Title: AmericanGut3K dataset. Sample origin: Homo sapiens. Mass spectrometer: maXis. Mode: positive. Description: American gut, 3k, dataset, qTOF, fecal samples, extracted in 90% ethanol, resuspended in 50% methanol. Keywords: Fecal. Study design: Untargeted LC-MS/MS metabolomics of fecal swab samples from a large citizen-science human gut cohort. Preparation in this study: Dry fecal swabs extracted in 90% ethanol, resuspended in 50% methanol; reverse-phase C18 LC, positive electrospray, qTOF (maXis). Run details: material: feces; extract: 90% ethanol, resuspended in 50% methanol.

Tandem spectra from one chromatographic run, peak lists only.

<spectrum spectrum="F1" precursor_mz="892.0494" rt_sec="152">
<mz>622.0294 271.0297 623.0440 156.0114 540.0087 290.9228 314.9968 273.0359 272.0352 416.8427 372.9511 798.4551 724.9991 455.9872 266.9950 692.4132 843.4724 706.6614 299.0551 606.4656 227.9248 269.9325</mz>
<intensity>100 62 17 17 10 7 5 4 4 4 4 4 4 3 3 3 3 3 3 3 3 3</intensity>
</spectrum>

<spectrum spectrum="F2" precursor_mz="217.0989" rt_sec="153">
<mz>174.0871 91.0299 134.8836 212.9328 157.0027 195.0255 133.9223</mz>
<intensity>100 60 60 52 46 38 35</intensity>
</spectrum>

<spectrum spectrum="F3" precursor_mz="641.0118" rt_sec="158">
<mz>602.0276 208.8977 432.1192 285.9845 411.1087 248.9173 523.0141 227.9591 446.0797 618.5426 619.2601 493.1317 80.9448 247.9263 448.7600 537.8865 602.3739 420.9566 533.8643 582.0164 606.8297 545.0970</mz>
<intensity>100 47 39 34 34 33 31 30 29 29 29 27 25 25 25 25 25 24 24 24 22 20</intensity>
</spectrum>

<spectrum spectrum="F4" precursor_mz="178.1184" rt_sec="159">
<mz>119.0475 133.0878 152.1103 171.9370 125.0592 161.0972</mz>
<intensity>100 33 33 29 25 25</intensity>
</spectrum>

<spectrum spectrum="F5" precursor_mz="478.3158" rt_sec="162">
<mz>459.2847 133.0855 476.3018 89.0601 177.1121 460.2838 221.1389 134.0895 459.2328 239.1475 178.1201 265.1655 272.8638 410.3850 421.0543 461.2883 91.0639 304.8486 310.1932 90.0629 179.1308 284.0126</mz>
<intensity>100 63 59 57 40 31 22 15 14 13 11 10 9 8 8 8 8 8 8 7 7 7</intensity>
</spectrum>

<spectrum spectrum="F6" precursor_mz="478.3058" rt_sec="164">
<mz>459.2816 133.0844 89.0591 476.3073 460.2822 339.2190 429.2183 362.3589 370.3901 205.0934 87.0411 359.2525 470.2520 90.0511 326.9372 338.0284 476.2609 334.1599 434.4757 442.2755 380.8034 434.9940</mz>
<intensity>100 85 59 47 35 30 25 22 22 21 19 19 16 15 15 15 15 15 15 15 13 13</intensity>
</spectrum>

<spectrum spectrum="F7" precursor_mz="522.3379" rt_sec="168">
<mz>503.3052 520.3328 89.0609 133.0877 504.3104 177.1080 134.0883 221.1466 343.9435 505.3160 131.0729 520.2603 265.1476 503.1833 460.2841 485.2867 277.0047 171.0611 257.1118 507.2962 437.1675 334.8554</mz>
<intensity>100 95 48 47 21 14 11 10 9 9 7 7 6 6 5 5 5 5 5 5 4 4</intensity>
</spectrum>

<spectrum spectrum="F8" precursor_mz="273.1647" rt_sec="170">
<mz>107.0724 190.0473 271.2049 211.1278 216.0532 229.0693 230.9566 89.0603 193.1437 211.9501 85.0640 216.9289 226.0321 159.1065 221.0314</mz>
<intensity>100 59 47 44 44 44 39 36 36 35 33 33 30 27 27</intensity>
</spectrum>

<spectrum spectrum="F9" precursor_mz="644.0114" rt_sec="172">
<mz>644.0153 640.9998 602.0096 462.9997 582.0182 360.0661 531.9853 274.9278 323.8659 414.4024 431.2187 528.9612 562.0131 603.1520 622.8505 424.1357 226.9912 517.9659 363.2751 549.0140 642.4969 446.8640</mz>
<intensity>100 51 14 12 12 10 10 9 9 9 9 9 9 9 9 8 8 7 7 7 7 7</intensity>
</spectrum>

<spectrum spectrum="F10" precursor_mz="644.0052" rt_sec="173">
<mz>644.0125 641.0082 324.6928 158.0503 380.4305 502.0168 585.0515 596.7694 225.1300 575.9508 481.9851 502.8104 602.0172 307.1741 402.9225 446.8732 602.9777 631.6447 641.5211 209.9757 235.0770 547.0062</mz>
<intensity>100 22 10 7 6 6 6 6 5 5 5 5 5 4 4 4 4 4 4 4 4 4</intensity>
</spectrum>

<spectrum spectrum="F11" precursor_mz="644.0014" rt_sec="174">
<mz>640.9960 602.0263 393.9803 619.8030 622.0253 603.0238 641.9969 152.1031 444.8413 638.9518 358.9764 304.9925 394.8512 570.3635 601.1922 489.1190 622.8898 625.0905 248.9529 333.9470 431.0149 457.9978</mz>
<intensity>100 48 36 33 31 29 28 26 24 24 22 22 22 22 22 21 20 19 18 17 17 17</intensity>
</spectrum>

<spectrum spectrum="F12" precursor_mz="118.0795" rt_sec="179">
<mz>91.0538</mz>
<intensity>100</intensity>
</spectrum>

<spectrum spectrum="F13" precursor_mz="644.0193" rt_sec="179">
<mz>641.0016 209.1069 476.8380 414.0006 179.0860 462.7604 467.0516 602.0214 373.9604 244.9274 289.9323 528.8787 641.4940 415.0016 83.0471 299.1294 601.8376 517.9863 637.5830 544.1170 616.0547 223.8345</mz>
<intensity>100 82 66 54 46 43 43 43 39 38 38 38 38 35 34 34 34 32 32 31 31 30</intensity>
</spectrum>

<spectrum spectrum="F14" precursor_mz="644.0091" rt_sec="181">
<mz>644.0106 641.0032 602.0192 641.3035 607.1693 584.0455 371.3990 419.9947 468.9198 547.6455 528.1265 611.4125 268.0243 331.9574 617.6663 377.2672 541.9992 599.9290 575.8772 373.2518 602.9483 641.5152</mz>
<intensity>100 13 9 7 7 7 6 6 6 6 6 5 5 5 5 5 5 5 4 4 4 4</intensity>
</spectrum>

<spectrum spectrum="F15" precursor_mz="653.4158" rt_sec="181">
<mz>89.0605 635.3809 133.0849 636.3913 87.0457 324.0384 580.3081 610.0837 368.9730 410.8436 637.3801 389.1685 342.0006 177.1131 466.8616 89.0449 573.7326 157.0200 353.2142 585.0262 222.8808 344.0691</mz>
<intensity>100 83 47 45 34 32 31 26 26 24 24 23 22 21 21 21 21 20 20 20 18 18</intensity>
</spectrum>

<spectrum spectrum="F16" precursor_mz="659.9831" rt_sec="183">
<mz>657.3641 658.3704 259.1483 569.5203 657.4393 266.0676 253.0352 312.0681 244.1443 564.9765 493.9424 369.1405 381.1341 656.1545 582.3401 656.3527 657.1064 642.8548 211.1202 212.9178 341.9081 440.9298</mz>
<intensity>100 45 10 8 8 7 7 7 6 6 6 5 5 5 4 4 4 4 4 4 4 4</intensity>
</spectrum>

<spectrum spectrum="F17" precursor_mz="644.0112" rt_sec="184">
<mz>644.0186 640.9947 641.0404 328.7314 604.8712 339.8301 540.0034 257.9911 319.0377 619.0500 327.1422 496.7502 230.9342 233.0789 301.1349 230.0121 442.7834 542.0092 427.0979 512.7977 599.1467 211.0268</mz>
<intensity>100 40 17 13 12 11 10 10 10 10 9 9 9 9 9 8 8 8 8 8 8 7</intensity>
</spectrum>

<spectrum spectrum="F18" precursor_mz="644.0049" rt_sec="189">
<mz>644.0099 641.0016 602.0226 641.4992 640.1074 277.9243 269.9348 603.0153 579.9603 319.2556 488.8686 544.3099 611.0135 186.0120 428.0775 557.3653 435.9597 607.3669 514.0662 551.0428 341.1795 546.9155</mz>
<intensity>100 15 9 8 6 6 5 5 5 5 5 4 4 4 4 4 3 3 3 3 3 3</intensity>
</spectrum>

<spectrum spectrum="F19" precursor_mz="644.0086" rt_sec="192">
<mz>644.0118 575.7291 601.9991 641.3384 295.1183 640.9938 589.0406 398.8415 640.5912 139.0203 433.2662 174.0690 260.9115 373.9710 451.3064 456.9656 521.9998 541.2019 171.0807 485.9900 594.9030 478.1238</mz>
<intensity>100 15 13 11 11 11 10 9 9 9 8 8 8 8 8 8 7 7 6 6 6 6</intensity>
</spectrum>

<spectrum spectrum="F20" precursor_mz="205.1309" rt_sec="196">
<mz>205.1339 178.1201 196.1332 141.9564 145.0966 199.1464 165.1158 163.0666 146.0115 162.9317 178.0766</mz>
<intensity>100 13 11 10 9 9 7 7 6 5 5</intensity>
</spectrum>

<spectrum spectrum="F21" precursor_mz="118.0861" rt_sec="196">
<mz>118.0868 117.0753</mz>
<intensity>100 4</intensity>
</spectrum>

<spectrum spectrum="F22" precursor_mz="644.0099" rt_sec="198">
<mz>644.0093 640.9935 513.1201 297.9937 189.9232 269.9025 520.2871 435.9475 479.9919 171.0018 158.9633 336.0222 642.1610 209.9531 586.8784 592.2114 269.0098 501.3224 257.0975 425.0508 242.0755 347.1687</mz>
<intensity>100 14 11 10 9 8 8 7 7 7 7 7 7 6 6 6 6 6 6 6 5 5</intensity>
</spectrum>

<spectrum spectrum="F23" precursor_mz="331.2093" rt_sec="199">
<mz>331.2096 329.1933 200.1041 127.0117 172.8671 147.0383 301.1538 238.1399 151.1448 188.0625 275.1128 329.2337 228.1983 297.1931 233.0975</mz>
<intensity>100 13 3 2 2 2 2 2 2 1 1 1 1 1 1</intensity>
</spectrum>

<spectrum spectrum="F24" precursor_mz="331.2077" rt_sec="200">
<mz>331.2083 329.1953 227.2037 307.2190 123.1185 297.2513 187.1129 191.1822 329.2379 229.0561 125.0919 195.9654 262.9290 286.9696 85.0659 155.1083 239.8902 313.8076 292.9005 325.0590</mz>
<intensity>100 15 9 7 6 6 6 5 5 5 4 4 4 4 4 4 4 3 3 3</intensity>
</spectrum>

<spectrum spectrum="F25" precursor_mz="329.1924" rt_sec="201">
<mz>305.2085 246.9997 211.1291 183.0962 202.1019 326.7186 327.2313 302.9814 325.3732</mz>
<intensity>100 76 58 54 50 48 44 36 32</intensity>
</spectrum>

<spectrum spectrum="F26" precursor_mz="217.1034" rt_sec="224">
<mz>217.1069 133.9262 174.9544 204.9329 147.0602 151.9322 121.0995 155.9690 80.9464 189.1680</mz>
<intensity>100 11 10 8 8 8 8 8 7 6</intensity>
</spectrum>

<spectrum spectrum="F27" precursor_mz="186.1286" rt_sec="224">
<mz>163.1128 145.1086 127.0913 127.1056 181.1237 159.9721 170.1843 164.1152 165.1097 94.0357 130.8619 186.1247 87.0807 166.0944</mz>
<intensity>100 26 19 11 11 10 10 9 8 7 7 7 7 5</intensity>
</spectrum>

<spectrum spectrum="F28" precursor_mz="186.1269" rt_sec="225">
<mz>163.1163 181.1258 127.0952 75.0251 145.1029 107.0514 89.0420 77.0049 175.0650 181.9473 131.9736 117.0731 79.0233 83.0879 74.9565 149.0777 128.0953 164.1193 111.0424 163.9682 119.9750</mz>
<intensity>100 41 36 32 24 17 17 14 13 13 11 10 9 9 9 8 7 7 7 7 6</intensity>
</spectrum>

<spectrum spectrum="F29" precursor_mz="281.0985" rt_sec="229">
<mz>281.1024 149.0241 195.0629 271.0796 203.9924 134.9964 197.2325 83.0855 131.0836 169.1378 184.1174 172.9529</mz>
<intensity>100 16 11 8 6 6 6 5 5 5 4 4</intensity>
</spectrum>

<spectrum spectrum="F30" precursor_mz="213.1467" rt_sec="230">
<mz>213.1473 131.9298 81.0313 188.9291 125.1303 153.0923 84.9572 196.9686 149.0151 107.0688 190.9634 172.9512</mz>
<intensity>100 12 10 10 9 8 8 8 7 6 6 5</intensity>
</spectrum>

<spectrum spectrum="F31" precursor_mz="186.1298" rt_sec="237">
<mz>163.1149 181.1260 145.1033 127.0928 75.0256 186.1314 163.0706 77.0058 79.0227 164.1181 145.0646 163.9451 146.1123 143.0913 154.9448 109.1052 126.9590 181.9523 162.9889</mz>
<intensity>100 44 26 24 20 18 12 9 9 8 7 7 6 6 6 5 5 4 4</intensity>
</spectrum>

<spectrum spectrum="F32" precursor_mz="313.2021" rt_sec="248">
<mz>313.2008 220.8866 86.0939 268.9790 311.2526 208.1745 249.1729 288.0112 239.9263 209.9961 272.1602 273.1454 125.0922 192.8552 288.9186 110.0707 311.2314 190.1305 253.9455 266.9854 97.0613 271.2769</mz>
<intensity>100 14 11 11 11 10 10 10 10 9 9 9 8 8 8 7 7 7 7 7 6 6</intensity>
</spectrum>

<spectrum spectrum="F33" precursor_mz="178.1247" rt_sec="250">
<mz>178.1228 119.0499 127.1144 140.9543 135.0941 153.9505</mz>
<intensity>100 24 10 9 7 5</intensity>
</spectrum>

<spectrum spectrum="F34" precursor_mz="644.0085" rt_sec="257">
<mz>644.0086 640.9929 353.9006 396.8691 549.3293 403.0226 438.4661 482.9561 164.9620 599.1681 595.3331 390.0476 579.9642 641.9941 136.9736 95.0503 331.1787 333.2066 362.2124 379.0214 532.9897 347.8372</mz>
<intensity>100 26 12 12 12 11 11 11 10 10 10 9 9 9 8 8 8 8 8 8 8 8</intensity>
</spectrum>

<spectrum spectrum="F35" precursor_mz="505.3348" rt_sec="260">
<mz>505.3343 461.9769 503.2939 213.9938 265.0131 465.0717 461.9128 311.9003 332.1408 207.0228 401.0054 502.3931 315.0115 343.1611 142.9511 191.1072 487.2836 469.0481 443.1791 467.0186 135.0034 267.0424</mz>
<intensity>100 14 13 13 11 11 9 9 9 8 8 8 8 8 7 7 7 7 6 6 6 6</intensity>
</spectrum>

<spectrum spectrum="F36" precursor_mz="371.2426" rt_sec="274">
<mz>371.2404 125.0270 358.0096 190.9645 308.1700 351.0048 369.3116 369.2325 349.6508 119.0897 349.0012 125.9919 262.8962 329.1985 312.9779 301.9796 305.0441 245.9493 280.1523 285.9485 295.8851 335.1811</mz>
<intensity>100 18 18 12 12 12 11 9 9 8 8 8 8 8 8 7 7 7 6 6 6 6</intensity>
</spectrum>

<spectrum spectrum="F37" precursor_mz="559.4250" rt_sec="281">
<mz>541.3951 117.0896 559.4307 542.4036 291.2083 233.1730 176.1421 463.0837 84.0798 300.0511 485.9167 393.1492 148.9594 478.2002 202.0821 321.0465 407.2873 305.0088 330.1006 543.3893 245.9373 425.1306</mz>
<intensity>100 90 34 27 25 23 19 19 15 15 15 14 14 13 12 12 12 11 11 10 10 10</intensity>
</spectrum>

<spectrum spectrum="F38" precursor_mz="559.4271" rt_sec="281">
<mz>117.0915 541.4008 559.4302 233.1732 175.1294 542.4116 496.9888 118.0922 322.1949 271.0860 311.2151 338.0578 340.1107 216.0851 447.2920 459.0143 453.1578 99.0775 291.2220 331.1330 336.9288 350.7899</mz>
<intensity>100 59 34 26 23 18 17 14 14 13 13 12 11 11 11 11 11 10 10 10 10 10</intensity>
</spectrum>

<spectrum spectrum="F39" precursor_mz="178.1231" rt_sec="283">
<mz>178.1239 119.0498 120.0522 149.0235 91.0518 142.9662 172.9545</mz>
<intensity>100 23 9 9 7 7 6</intensity>
</spectrum>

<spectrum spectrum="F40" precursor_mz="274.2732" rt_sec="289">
<mz>274.2711 257.2701 88.0762 106.0884 114.0626 155.9715 121.0996 113.1336 228.9599 256.2569</mz>
<intensity>100 5 5 5 4 4 4 4 3 3</intensity>
</spectrum>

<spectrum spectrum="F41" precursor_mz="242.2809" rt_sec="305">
<mz>83.0862 182.1252 127.0161 159.9233 121.0994 130.1529</mz>
<intensity>100 86 81 76 70 49</intensity>
</spectrum>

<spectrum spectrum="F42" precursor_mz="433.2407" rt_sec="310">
<mz>119.0856 135.0797 415.2100 120.0900 281.1378 416.2115 133.0667 136.0823 83.0502 129.0515 147.0681 417.2193 282.1413 137.0899 259.1018 107.0868 415.2557 99.0458 397.2195 151.0764 232.9157 171.1254</mz>
<intensity>100 41 32 18 18 9 7 6 5 4 4 4 3 3 3 2 2 2 2 2 2 2</intensity>
</spectrum>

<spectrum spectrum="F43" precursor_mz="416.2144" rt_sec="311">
<mz>119.0854 135.0799 120.0882 281.1375 416.2194 111.0454 129.0542 107.0856</mz>
<intensity>100 16 10 5 3 3 3 2</intensity>
</spectrum>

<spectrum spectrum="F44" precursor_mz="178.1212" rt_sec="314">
<mz>178.1244 119.0503 131.0031 91.0539 152.9850 97.9916 172.9060</mz>
<intensity>100 53 13 12 9 6 5</intensity>
</spectrum>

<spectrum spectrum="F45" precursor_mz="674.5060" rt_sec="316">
<mz>674.5117 175.1438 657.4773 447.9351 575.8040 176.1395 349.2588 224.1151 640.3292 82.0767 117.0907 426.0895 194.0167 287.0670 414.1670 288.1858 468.8488 511.0133 285.8148 408.3060 531.2656 609.0258</mz>
<intensity>100 34 31 28 26 25 25 24 24 22 22 22 21 21 19 18 18 18 17 17 17 16</intensity>
</spectrum>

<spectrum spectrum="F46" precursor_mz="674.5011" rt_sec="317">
<mz>674.5092 403.1863 291.2139 176.1314 469.1410 612.0308 658.4818 374.1503 635.0283 636.0188 117.0947 193.1445 608.9905 671.3666 672.9592 233.1688 379.1098 536.1010 318.9221 394.9645 620.0259 655.0891</mz>
<intensity>100 18 18 16 16 15 15 14 14 14 13 13 13 13 13 12 12 11 10 10 10 10</intensity>
</spectrum>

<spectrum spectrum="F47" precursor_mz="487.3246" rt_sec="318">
<mz>487.3202 419.1682 443.1894 485.2872 464.8052 302.1452 137.1310 331.2123 461.1668 462.2021 462.7791 235.9590 203.0563 250.0106 389.1906 442.1826 163.1145</mz>
<intensity>100 12 11 9 8 8 7 6 6 6 6 5 5 5 5 4 4</intensity>
</spectrum>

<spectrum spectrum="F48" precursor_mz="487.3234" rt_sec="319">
<mz>487.3215 419.1768 295.2147 300.9044 145.0496 163.0591 422.1672 305.1444 360.2384 301.1713 189.0885 261.1490 364.2057 273.0160 325.0222 364.1591 420.8731 444.9320 451.2718</mz>
<intensity>100 11 10 10 9 9 9 8 8 7 7 7 7 6 6 6 6 6 6</intensity>
</spectrum>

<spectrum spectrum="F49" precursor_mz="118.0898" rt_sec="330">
<mz>118.0868 76.9338</mz>
<intensity>100 6</intensity>
</spectrum>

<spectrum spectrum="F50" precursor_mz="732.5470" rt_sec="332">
<mz>732.5521 117.0913 397.2571 295.1227 247.1505 113.1056 348.1886 233.1724 306.8092 595.3573 371.9334 575.0283 183.1227 715.5298 200.9021 357.8051 151.0716 371.2006 172.9521 371.1657 389.1657 713.0861</mz>
<intensity>100 50 24 22 20 19 19 18 18 17 17 17 16 14 13 13 13 13 11 11 11 10</intensity>
</spectrum>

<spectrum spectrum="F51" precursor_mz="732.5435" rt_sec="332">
<mz>732.5519 117.0914 281.0356 175.1335 321.9521 189.1329 233.1687 312.1599 408.7761 274.9903 465.3024 171.1073 175.8655 335.2215 665.8843 457.0580 637.1238 716.5181 288.9261 346.7970 716.4630</mz>
<intensity>100 66 48 37 34 33 33 32 32 29 29 28 28 28 27 25 24 24 22 20 20</intensity>
</spectrum>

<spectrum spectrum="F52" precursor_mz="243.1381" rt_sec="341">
<mz>243.1355 117.0751 201.0947 175.0464 166.1730 112.0517 142.9652</mz>
<intensity>100 39 33 30 26 21 19</intensity>
</spectrum>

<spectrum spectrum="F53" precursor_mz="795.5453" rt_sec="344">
<mz>795.5510 261.0965 623.8033 155.1069 541.8118 561.0336 165.1093 247.9363 437.9653 481.0266 710.0640 791.5930 620.1721 181.9585 437.1815 452.8352 540.0032 469.2428 729.9315 377.0435 494.1517 731.9316</mz>
<intensity>100 12 11 11 10 10 10 10 9 9 9 8 8 8 8 8 8 7 7 7 7 7</intensity>
</spectrum>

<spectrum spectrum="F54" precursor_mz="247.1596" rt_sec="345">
<mz>124.0870 125.0868 236.0897 124.0612 129.0603 130.9976</mz>
<intensity>100 18 11 8 8 8</intensity>
</spectrum>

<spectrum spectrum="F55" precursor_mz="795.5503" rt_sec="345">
<mz>795.5424 206.0774 685.0169 784.3275 417.2656 256.9900 450.9205 113.0005 269.9175 539.9492 437.1790 636.5261 359.1677 568.9044 263.8318 291.2381 745.8513 750.1177</mz>
<intensity>100 8 8 7 6 6 6 5 5 5 5 5 4 4 4 4 4 4</intensity>
</spectrum>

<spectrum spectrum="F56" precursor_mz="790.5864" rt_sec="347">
<mz>790.5938 773.5865 557.2339 233.1765 499.0251 176.1366 118.0937 559.9088 752.2964 704.0025 727.9354 789.0383 291.2123 351.1790 367.2712 605.1670 168.0635 551.1124 115.9583 117.0912 184.0718 374.8399</mz>
<intensity>100 27 26 24 23 21 20 20 18 16 16 16 16 16 16 16 14 14 13 13 13 13</intensity>
</spectrum>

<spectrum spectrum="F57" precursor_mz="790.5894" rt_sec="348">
<mz>790.5940 117.0903 255.0205 377.2147 179.0071 476.2747 506.2590 622.7338 115.0750 541.3784 327.1903 564.8560 773.5773 787.3948 454.0447 601.0269 729.9537 233.1746 438.1908 338.8977 745.7960</mz>
<intensity>100 35 25 24 23 19 19 18 17 17 16 15 15 15 14 14 14 13 12 11 11</intensity>
</spectrum>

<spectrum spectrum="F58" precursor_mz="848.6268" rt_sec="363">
<mz>848.6382 233.1806 184.0769 785.1046 703.3856 115.0683 622.0177 549.0750 710.3754 422.7224 171.1155 160.1411 233.1143 515.7385 804.8135 586.4250</mz>
<intensity>100 38 31 29 28 26 26 24 23 21 20 19 16 16 16 14</intensity>
</spectrum>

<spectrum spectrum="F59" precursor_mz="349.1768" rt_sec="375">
<mz>349.1781 291.1176 83.0774 263.1614 80.9439 333.2010 208.0195 219.9304 298.0709 289.1328 347.1786 287.2588 327.9864</mz>
<intensity>100 7 6 6 6 6 5 5 5 5 5 4 4</intensity>
</spectrum>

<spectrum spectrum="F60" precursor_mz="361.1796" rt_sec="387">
<mz>361.1758 81.0703 359.2410 150.0272 168.0056 255.1623 164.0782 207.0939 303.1161 359.2134 164.0400 327.2819 341.2452</mz>
<intensity>100 12 11 8 7 7 6 6 6 6 5 5 5</intensity>
</spectrum>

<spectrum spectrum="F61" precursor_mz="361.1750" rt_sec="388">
<mz>361.1782 359.2288 107.0844 273.0992 164.0795 160.0478 267.2750 315.1159 287.0641 326.9180 342.8513 315.2090</mz>
<intensity>100 14 10 9 8 8 8 8 6 6 6 4</intensity>
</spectrum>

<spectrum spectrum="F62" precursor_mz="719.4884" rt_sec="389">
<mz>719.4936 647.1301 303.9363 316.7024 409.2854 389.8092 141.0010 357.1354 519.2743 411.2693 591.1804 717.5512 397.0175 215.1651 536.1357 717.4012</mz>
<intensity>100 10 9 9 9 8 8 7 7 6 6 6 6 6 5 4</intensity>
</spectrum>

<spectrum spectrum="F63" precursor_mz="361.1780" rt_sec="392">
<mz>361.1788 342.8711 321.1871 163.0695 195.1198 133.0281 342.2567 218.8598 134.0935 183.1355 313.1949 318.9925 359.2527</mz>
<intensity>100 12 11 8 8 7 6 6 5 5 5 5 5</intensity>
</spectrum>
